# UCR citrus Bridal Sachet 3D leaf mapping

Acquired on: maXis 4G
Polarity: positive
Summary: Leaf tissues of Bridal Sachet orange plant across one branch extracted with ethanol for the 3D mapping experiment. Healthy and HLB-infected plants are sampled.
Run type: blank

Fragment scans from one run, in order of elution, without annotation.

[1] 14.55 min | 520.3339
89.0562	51%
133.0822	100%
147.0775	27%
209.1187	21%
216.9225	22%
232.1318	22%
277.2185	44%
304.6978	28%
452.7780	21%
455.2556	60%
459.2722	21%
481.2571	22%
501.3376	30%
503.3090	62%
508.8410	23%
509.3474	31%
511.3437	21%
511.8184	29%
515.2390	19%
518.3120	19%
518.3424	25%
520.3396	94%

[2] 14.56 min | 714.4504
127.0365	1%
150.0652	1%
171.0608	2%
199.0962	3%
215.0912	1%
216.0959	2%
243.1181	2%
287.1508	2%
303.1473	1%
347.1744	2%
375.2046	2%
391.1997	2%
463.2605	2%
641.3400	2%
642.3509	1%
710.4903	2%
711.4990	2%
714.4489	100%

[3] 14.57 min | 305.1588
91.0525	8%
184.1167	5%
212.2345	15%
213.2385	4%
238.9076	3%
247.0843	4%
249.1390	2%
263.0244	6%
282.8329	3%
303.1355	9%
305.1590	100%

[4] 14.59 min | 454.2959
89.0547	40%
121.0651	31%
133.0834	57%
148.0722	17%
165.0915	24%
177.1138	15%
199.1260	19%
233.1303	24%
233.1923	25%
254.1448	25%
260.2502	16%
276.1625	17%
277.2213	67%
304.1936	19%
319.1697	18%
355.2304	18%
387.2409	17%
389.2135	71%
389.7465	19%
393.1658	33%
445.2632	21%
451.2960	100%

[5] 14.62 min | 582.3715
89.0558	10%
127.0372	4%
144.0765	4%
145.9392	4%
177.1285	4%
209.0912	4%
215.0923	7%
233.1912	6%
254.1470	6%
278.2188	5%
296.8654	5%
306.9019	5%
310.1856	4%
400.9008	7%
469.2686	4%
508.7599	5%
518.7988	4%
519.3439	7%
536.6653	4%
574.8775	13%
579.4184	6%
582.3718	100%

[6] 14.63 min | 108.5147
80.9361	13%
86.9974	21%
88.0005	44%
93.9510	11%
97.0053	100%
98.0101	75%
98.9469	13%
106.0111	44%
107.0147	57%

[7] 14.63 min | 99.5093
87.0024	2%
88.0003	24%
88.9992	9%
92.9433	3%
95.9271	2%
97.0061	100%
98.0052	30%

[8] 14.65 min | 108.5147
86.0066	8%
87.0007	20%
88.0012	40%
95.0050	6%
97.0069	53%
98.0103	100%
98.9452	5%
106.0123	50%
107.0075	11%

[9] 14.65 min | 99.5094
78.9950	7%
88.0011	29%
88.9988	7%
96.0040	3%
97.0064	100%
98.0039	31%

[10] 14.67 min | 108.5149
77.9943	18%
87.0015	100%
88.0023	7%
88.9988	12%
90.9438	7%
90.9866	9%
93.9625	10%
95.0108	17%
96.0123	9%
97.0068	43%
97.0253	8%
98.0100	84%
105.0151	14%
106.0142	18%
107.0062	11%

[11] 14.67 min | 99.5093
77.9925	3%
87.0009	16%
88.0001	22%
88.0284	2%
88.9986	10%
89.9468	3%
90.9450	3%
92.9468	4%
94.0223	3%
96.0051	5%
96.9837	2%
97.0070	100%
98.0048	22%

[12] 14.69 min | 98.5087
76.0116	3%
77.9958	4%
79.0146	3%
86.0031	3%
87.0009	100%
88.0012	24%
96.0048	48%
97.0064	96%

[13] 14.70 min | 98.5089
77.9950	10%
86.0036	10%
87.0004	94%
88.0001	9%
88.0192	6%
90.9432	5%
95.0085	5%
96.0060	100%
97.0066	31%

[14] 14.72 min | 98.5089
74.9315	3%
77.9950	3%
79.0181	2%
86.0019	3%
87.0003	100%
88.0019	2%
88.0212	3%
90.9440	6%
95.0087	2%
96.0059	86%
97.0059	19%

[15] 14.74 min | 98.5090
77.9955	3%
83.9916	2%
87.0008	100%
87.0951	3%
88.0028	8%
88.0219	5%
90.9438	9%
92.9419	3%
95.0090	3%
96.0064	95%
97.0066	33%

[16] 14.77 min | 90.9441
79.0154	12%
87.0017	78%
88.0018	47%
88.0221	100%
89.0013	23%

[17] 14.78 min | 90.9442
75.0043	6%
79.0144	16%
87.0013	24%
88.0018	33%
88.0204	100%
88.9944	6%
90.9462	7%

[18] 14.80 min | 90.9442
79.0152	23%
87.0003	66%
87.9991	62%
88.0209	100%
90.9444	45%

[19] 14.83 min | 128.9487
84.9485	10%
88.9640	11%
100.0013	10%
102.9658	12%
113.9613	25%
118.9660	9%
120.0213	18%
124.9512	10%
128.9481	100%

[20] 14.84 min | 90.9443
79.0146	35%
84.0169	7%
85.0173	28%
87.0013	81%
88.0002	100%
88.0197	68%
90.9446	14%

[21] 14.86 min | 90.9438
77.9976	14%
79.0125	7%
86.0042	8%
87.0006	100%
87.0600	10%
88.0004	17%
88.0183	10%
90.9451	5%

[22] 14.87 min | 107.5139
84.0127	23%
86.0031	77%
86.9986	100%
88.9438	12%
93.0180	28%
95.0283	17%
96.0037	37%
99.0109	50%
104.0115	18%
105.0112	31%

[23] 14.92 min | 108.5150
77.9965	4%
86.0025	20%
87.0001	100%
88.0030	4%
89.9364	2%
90.9423	3%
95.0077	9%
96.0059	55%
98.0120	7%
99.0054	2%
99.9432	3%

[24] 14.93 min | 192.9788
102.9438	13%
108.9540	9%
109.9504	9%
119.9634	10%
123.9598	14%
128.9065	9%
128.9550	10%
132.9595	16%
133.9570	11%
134.9457	13%
141.9690	10%
145.9292	10%
148.9872	26%
151.9374	10%
163.9725	10%
164.9835	69%
168.0209	11%
168.9276	14%
170.9680	20%
178.9708	13%
189.9568	11%
192.9798	100%

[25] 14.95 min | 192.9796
90.0507	6%
102.9445	9%
108.9556	10%
118.9510	9%
128.9459	8%
134.9550	8%
135.0110	8%
138.9504	6%
140.9480	7%
141.9699	8%
146.9749	16%
148.9861	26%
149.9531	9%
151.9363	9%
164.9829	89%
165.9885	7%
169.9583	6%
177.1149	13%
180.9773	6%
183.0003	9%
183.9120	9%
192.9796	100%

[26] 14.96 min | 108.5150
77.9940	3%
86.0042	8%
87.0003	100%
87.9987	4%
89.0006	2%
90.9450	12%
94.0070	2%
95.0066	5%
96.0060	58%
97.0048	4%
98.9454	2%
99.0126	2%
99.9452	10%
100.9457	2%
106.0131	2%
106.9416	2%

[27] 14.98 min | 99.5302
77.9961	6%
84.0060	2%
86.0009	2%
87.0010	100%
87.1054	3%
88.0010	3%
88.9987	5%
89.9228	2%
90.9434	14%
95.0134	6%
96.0068	43%
96.1246	3%
97.0095	12%
98.0017	7%

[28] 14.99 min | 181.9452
83.9282	6%
85.9223	6%
88.9285	13%
96.9706	13%
97.9674	9%
99.9462	11%
106.9389	11%
113.9605	34%
125.9578	12%
129.9574	6%
130.9642	8%
131.9697	7%
133.9499	11%
136.9498	8%
141.9574	31%
144.9645	5%
147.9669	8%
148.9769	18%
151.9596	6%
159.8170	5%
159.9689	100%
177.9779	18%

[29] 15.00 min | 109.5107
77.9959	8%
86.0049	5%
87.0002	100%
87.0931	2%
87.9997	3%
89.9360	3%
90.9435	4%
96.0064	27%
97.0081	7%
99.0064	2%
99.9115	2%
99.9445	17%
100.0106	3%
105.0105	2%
106.0138	3%
107.0120	3%
